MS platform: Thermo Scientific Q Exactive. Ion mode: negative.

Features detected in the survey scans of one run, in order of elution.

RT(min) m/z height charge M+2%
2.07 316.636 1.5e5 - -
2.07 483.169 7.5e5 1 -
2.07 313.174 2.0e5 - -
2.07 327.190 1.7e5 - -
2.07 310.135 1.5e5 2 -
2.07 323.168 1.4e5 1 -
2.08 296.119 7.4e5 - -
2.09 308.119 5.2e5 2 -
2.09 547.282 2.5e5 1 17
2.09 246.075 2.0e5 2 -
2.09 316.117 1.6e5 - -
2.09 315.136 7.2e5 - -
2.09 489.277 6.2e5 1 7
2.09 283.110 2.3e5 1 -
2.09 535.282 2.3e5 - -
2.09 323.124 2.0e5 - -
2.09 249.149 1.9e5 - -
2.09 309.153 1.3e5 - -
2.11 297.127 5.0e5 - -
2.11 296.621 2.2e5 - -
2.11 304.135 1.5e5 - -
2.11 537.325 1.1e5 1 -
2.11 307.158 1.2e5 - -
2.12 653.301 2.2e5 1 -
2.12 497.294 1.9e5 1 -
2.12 297.629 1.6e5 - -
2.13 285.614 9.3e5 - -
2.13 817.501 4.1e5 1 29
2.13 321.174 3.0e5 1 -
2.13 324.132 2.5e5 - -
2.13 230.013 2.1e5 - -
2.13 201.022 2.0e5 - -
2.13 815.486 1.8e5 1 -
2.13 105.920 1.7e5 - -
2.13 299.630 1.6e5 - -
2.13 317.212 1.5e5 - -
2.13 263.583 1.2e5 2 -
2.13 471.149 1.1e5 - -
2.13 247.083 2.2e5 2 -
2.13 315.196 1.7e5 1 -
2.14 223.134 3.5e5 1 -
2.14 281.114 2.2e5 - -
2.14 297.243 1.6e5 1 -
2.15 286.116 3.0e5 - -
2.15 287.619 1.8e5 - -
2.15 339.044 1.6e5 - -
2.15 294.627 1.3e5 - -
2.15 284.606 1.1e5 2 -
2.16 269.212 1.3e5 - -
2.16 280.612 6.0e5 - -
2.16 303.109 4.3e5 - -
2.16 268.997 1.7e5 - -
2.16 183.175 1.3e5 - -
2.17 290.083 2.8e5 2 -
2.17 373.181 1.6e5 1 -
2.17 434.238 1.4e5 1 -
2.17 224.997 1.2e5 - -
2.17 560.235 1.1e5 - -
2.17 432.221 7.1e5 1 -
2.17 217.017 2.6e5 - -
2.17 257.176 2.4e5 - -
2.17 551.268 1.5e5 1 -
2.18 116.907 2.0e5 - -
2.18 118.904 2.0e5 - -
2.18 281.619 1.6e5 - -
2.18 229.958 1.3e5 - -
2.18 293.612 2.1e5 - -
2.18 303.610 1.5e5 - -
2.19 255.088 3.0e5 2 -
2.19 307.627 2.5e5 2 -
2.20 497.167 7.4e5 1 9
2.20 249.078 2.5e5 2 -
2.20 451.273 1.8e5 1 -
2.20 209.118 1.7e5 - -
2.20 315.624 1.1e5 - -
2.21 304.117 1.7e5 - -
2.21 239.129 2.2e5 1 -
2.22 241.072 5.4e5 2 -
2.22 234.064 1.2e5 - -
2.22 207.102 1.1e5 - -
2.24 247.072 1.1e5 2 -
2.24 207.012 1.9e5 - -
2.25 221.083 1.9e5 2 -
2.26 513.288 1.9e5 - -
2.26 475.180 1.8e5 1 -
2.26 269.131 1.6e5 - -
2.26 313.238 1.4e5 - -
2.28 301.627 2.5e5 2 -
2.28 386.273 1.1e5 - -
2.28 430.332 5.9e5 1 -
2.28 181.087 1.8e5 - -
2.28 795.516 1.4e5 1 -
2.28 137.024 1.4e5 - -
2.28 440.317 1.2e5 - -
2.29 515.304 9.4e5 1 -
2.29 308.635 3.7e5 2 -
2.29 473.164 2.9e5 - -
2.29 793.501 2.6e5 1 -
2.29 426.301 1.6e5 - -
2.29 665.314 1.4e5 1 -
2.29 296.607 9.1e5 1 -
2.29 271.228 2.4e5 1 -
2.29 416.317 1.9e5 1 -
2.29 428.317 1.1e5 1 -
2.30 512.267 1.2e5 - -
2.30 772.517 1.9e5 - -
2.31 277.145 1.8e5 - -
2.31 327.040 5.8e5 - -
2.31 394.332 1.8e5 - -
2.32 300.619 2.6e5 2 -
2.32 353.342 4.5e5 1 -
2.32 402.301 2.3e5 - -
2.32 745.501 2.1e5 1 -
2.32 169.087 2.1e5 - -
2.32 171.012 1.5e5 - -
2.33 771.511 6.2e5 - -
2.33 360.200 5.1e5 - -
2.33 367.358 4.6e5 1 -
2.33 382.332 3.1e5 1 -
2.33 93.034 1.7e5 - -
2.33 379.357 1.5e5 - -
2.33 296.613 4.5e5 - -
2.33 339.216 2.7e5 - -
2.33 392.317 2.5e5 1 -
2.33 96.960 2.2e5 - -
2.33 232.024 1.5e5 - -
2.33 473.257 1.1e5 - -
2.34 339.326 8.6e5 1 -
2.34 368.316 3.8e5 1 -
2.34 351.326 3.3e5 1 -
2.34 263.130 3.2e5 2 -
2.34 423.220 2.9e5 1 -
2.34 325.217 2.8e5 1 -
2.34 312.133 2.0e5 2 -
2.34 255.212 1.8e5 - -
2.34 459.344 1.4e5 - -
2.34 333.279 6.7e5 1 -
2.34 269.139 5.0e5 1 -
2.34 335.295 3.4e5 - -
2.34 325.311 3.3e5 - -
2.34 283.191 2.6e5 - -
2.34 345.244 2.5e5 - -
2.34 225.113 2.4e5 - -
2.34 296.118 2.2e5 - -
2.34 359.296 1.8e5 - -
2.34 273.098 1.8e5 - -
2.34 199.170 1.7e5 - -
2.34 465.267 1.7e5 - -
2.34 747.517 1.6e5 - -
2.34 525.252 1.6e5 - -
2.34 361.311 1.5e5 - -
2.34 783.481 1.1e5 - -
2.34 168.066 1.1e5 - -
2.35 350.175 2.4e5 2 -
2.35 743.486 1.8e5 - -
2.35 660.508 1.3e5 - -
2.36 357.279 8.3e5 1 -
2.36 657.488 5.2e5 1 -
2.36 305.124 4.7e5 - -
2.36 399.220 3.7e5 - -
2.36 96.960 2.9e5 - -
2.36 348.141 2.6e5 - -
2.36 468.120 2.5e5 - -
2.36 637.283 2.5e5 - -
2.36 594.222 1.7e5 - -
2.36 785.495 1.5e5 - -
2.36 661.518 1.2e5 - -
2.36 404.150 1.1e5 - -
2.36 257.228 1.6e5 - -
2.36 277.028 1.5e5 - -
2.36 287.202 1.5e5 - -
2.36 324.200 1.3e5 - -
2.36 236.105 1.2e5 - -
2.37 633.488 8.4e5 - -
2.37 629.457 4.7e5 1 -
2.37 635.503 3.6e5 1 -
2.37 425.236 1.6e5 - -
2.37 509.257 1.2e5 - -
2.37 650.278 1.1e5 - -
2.37 320.169 8.3e5 1 -
2.37 612.507 6.2e5 - -
2.37 295.103 5.3e5 - -
2.37 285.596 2.8e5 - -
2.37 457.153 2.7e5 - -
2.37 659.503 2.7e5 - -
2.37 529.283 2.3e5 - -
2.37 73.250 1.7e5 - -
2.37 468.622 1.6e5 - -
2.38 284.111 6.6e5 - -
2.38 363.209 3.8e5 - -
2.38 333.270 3.1e5 - -
2.38 421.298 3.0e5 - -
2.38 616.538 2.4e5 - -
2.38 603.440 1.9e5 - -
2.38 691.330 1.8e5 - -
2.38 801.491 1.6e5 - -
2.38 370.169 1.6e5 - -
2.38 441.267 1.4e5 - -
2.38 276.138 1.4e5 - -
2.38 259.233 1.4e5 - -
2.38 255.992 1.4e5 - -
2.38 315.233 9.6e5 1 -
2.38 605.456 8.3e5 1 -
2.38 589.519 5.2e5 1 -
2.38 335.152 4.5e5 - -
2.38 634.492 4.1e5 - -
2.38 327.049 3.7e5 - -
2.38 615.535 3.0e5 - -
2.38 95.952 3.0e5 - -
2.38 217.976 2.2e5 - -
2.38 229.196 1.8e5 - -
2.38 143.071 1.7e5 - -
2.38 216.994 1.6e5 - -
2.38 250.027 1.5e5 - -
2.39 288.609 9.4e5 2 -
2.39 613.519 9.3e5 1 -
2.39 254.623 9.0e5 - -
2.39 609.488 7.0e5 1 -
2.39 480.278 7.0e5 1 -
2.39 82.954 5.7e5 - -
2.39 246.007 5.4e5 - -
2.39 380.255 4.8e5 - -
2.39 263.013 3.4e5 - -
2.39 403.288 2.4e5 - -
2.39 576.230 2.4e5 - -
2.39 124.991 2.4e5 - -
2.39 339.209 2.1e5 - -
2.39 284.114 9.3e5 - -
2.39 255.132 7.2e5 - -
2.39 327.959 7.0e5 - -
2.39 203.002 4.5e5 - -
2.39 626.270 4.1e5 - -
2.39 591.535 3.5e5 1 -
2.39 96.960 3.4e5 - -
2.39 304.064 3.2e5 - -
2.39 593.550 3.2e5 - -
2.39 457.331 3.1e5 - -
2.39 84.951 2.6e5 - -
2.39 233.012 2.4e5 - -
2.39 581.551 2.1e5 1 -
2.39 138.056 2.1e5 - -
2.40 243.991 5.3e5 - -
2.40 182.046 5.1e5 - -
2.40 293.248 3.4e5 - -
2.40 323.295 2.4e5 - -
2.40 328.664 6.2e5 - -
2.40 341.269 3.6e5 - -
2.40 381.058 3.3e5 - -
2.40 348.159 3.2e5 - -
2.40 199.097 2.5e5 - -
2.40 484.172 2.4e5 - -
2.40 668.280 2.1e5 - -
2.41 294.619 6.9e5 - -
2.41 189.165 3.5e5 - -
2.41 303.607 3.3e5 - -
2.41 447.251 2.9e5 - -
2.41 122.975 2.6e5 - -
2.41 319.241 2.0e5 - -
2.41 654.302 2.0e5 - -
2.41 303.067 6.4e5 - -
2.41 511.272 3.5e5 - -
2.41 317.249 3.3e5 - -
2.41 309.170 2.7e5 - -
2.41 275.045 2.2e5 - -
2.41 299.259 2.1e5 - -
2.41 393.268 2.0e5 - -
2.41 345.281 2.0e5 - -
2.42 316.256 4.4e5 - -
2.42 553.519 4.1e5 - -
2.42 191.180 4.1e5 - -
2.42 377.236 3.8e5 - -
2.42 301.051 3.7e5 - -
2.42 557.457 3.4e5 1 -
2.42 295.103 3.3e5 - -
2.42 339.253 3.3e5 - -
2.42 393.241 3.0e5 - -
2.42 487.342 2.5e5 - -
2.42 581.457 3.4e5 1 -
2.42 451.150 2.9e5 - -
2.42 327.044 2.7e5 - -
2.42 533.456 2.0e5 - -
2.42 489.325 1.1e5 - -
2.43 289.616 6.5e5 2 -
2.43 275.201 4.9e5 - -
2.43 284.417 4.8e5 - -
2.43 303.398 4.3e5 - -
2.43 375.220 3.8e5 - -
2.43 255.631 3.1e5 - -
2.43 249.185 2.2e5 - -
2.43 348.177 8.2e5 2 -
2.43 284.423 7.4e5 - -
2.43 280.138 7.2e5 - -
2.43 538.491 7.1e5 - -
2.43 341.671 5.1e5 - -
2.43 525.487 3.1e5 - -
2.43 446.327 2.5e5 - -
2.43 201.149 2.0e5 - -
2.43 384.311 2.0e5 - -
2.43 839.485 1.9e5 - -
2.43 163.040 1.6e5 - -
2.44 237.185 2.5e5 - -
2.44 399.089 2.3e5 - -
2.44 485.326 2.3e5 - -
2.44 239.201 2.2e5 - -
2.44 256.106 5.1e5 - -
2.44 256.364 4.5e5 - -
2.44 251.201 4.5e5 - -
2.44 578.245 4.2e5 - -
2.44 595.272 1.8e5 - -
2.44 316.633 1.7e5 - -
2.44 191.107 1.6e5 - -
2.45 357.149 3.8e5 - -
2.45 545.314 3.4e5 - -
2.45 258.241 3.3e5 - -
2.45 154.014 2.4e5 - -
2.45 149.024 2.1e5 - -
2.45 271.145 2.0e5 - -
2.45 404.150 1.9e5 - -
2.45 296.118 1.9e5 - -
2.45 366.210 1.7e5 - -
2.45 247.170 1.7e5 - -
2.45 268.237 1.5e5 - -
2.45 529.283 1.7e5 - -
2.45 358.170 1.6e5 - -
2.45 295.120 1.5e5 - -
2.45 512.268 1.5e5 - -
2.45 473.257 1.4e5 - -
2.45 248.972 1.3e5 - -
2.46 134.894 2.0e5 - -
2.46 670.295 1.2e5 - -
2.46 370.153 1.2e5 - -
2.46 83.025 8.4e5 - -
2.46 236.105 5.8e5 - -
2.46 291.124 4.6e5 - -
2.46 258.153 4.0e5 - -
2.46 207.139 1.8e5 - -
2.46 501.215 1.6e5 - -
2.46 479.410 1.6e5 - -
2.46 303.108 1.1e5 - -
2.47 221.154 6.1e5 - -
2.47 251.012 2.1e5 - -
2.47 239.165 1.5e5 - -
2.47 277.181 1.3e5 - -
2.47 256.132 1.2e5 - -
2.47 315.978 1.2e5 - -
2.47 367.042 1.1e5 - -
2.47 225.186 2.7e5 - -
2.47 258.991 2.1e5 - -
2.47 367.165 1.7e5 - -
2.47 166.062 1.4e5 - -
2.47 353.306 1.3e5 - -
2.47 171.012 1.1e5 - -
2.47 207.012 1.1e5 - -
2.48 221.082 7.3e5 1 -
2.48 356.171 5.2e5 1 -
2.48 300.205 4.5e5 - -
2.48 335.653 1.8e5 - -
2.48 187.134 1.2e5 - -
2.48 399.184 1.2e5 - -
2.48 149.133 3.7e5 - -
2.48 293.139 2.6e5 - -
2.48 356.154 1.5e5 - -
2.48 313.238 1.4e5 - -
2.49 213.186 7.0e5 1 -
2.49 299.075 1.7e5 - -
2.49 283.987 1.6e5 - -
2.49 513.288 1.1e5 - -
2.49 401.200 5.0e5 1 -
2.49 345.243 2.0e5 - -
2.49 552.299 1.9e5 - -
2.49 295.103 1.2e5 - -
2.49 355.167 1.1e5 - -
2.50 95.980 1.2e5 - -
2.50 531.299 6.9e5 1 -
2.50 334.161 2.6e5 2 -
2.50 197.154 2.3e5 - -
2.50 173.118 1.2e5 - -
2.51 315.196 7.0e5 1 -
2.51 357.101 5.0e5 - -
2.51 255.359 3.0e5 - -
2.51 283.412 3.0e5 - -
2.51 314.582 2.1e5 - -
2.51 256.106 1.4e5 - -
2.52 327.154 4.8e5 - -
2.52 417.195 2.9e5 1 -
2.52 245.141 2.0e5 - -
2.52 273.091 1.8e5 - -
2.52 297.109 2.0e5 - -
2.53 387.238 3.7e5 - -
2.53 276.029 3.7e5 - -
2.53 293.212 1.6e5 - -
2.53 317.212 3.1e5 1 -
2.53 327.656 2.2e5 - -
2.53 694.273 1.2e5 - -
2.53 486.254 1.2e5 - -
2.54 240.106 3.9e5 1 -
2.54 415.143 1.1e5 - -
2.54 319.227 3.3e5 1 -
2.54 230.122 1.9e5 - -
2.54 257.175 1.4e5 - -
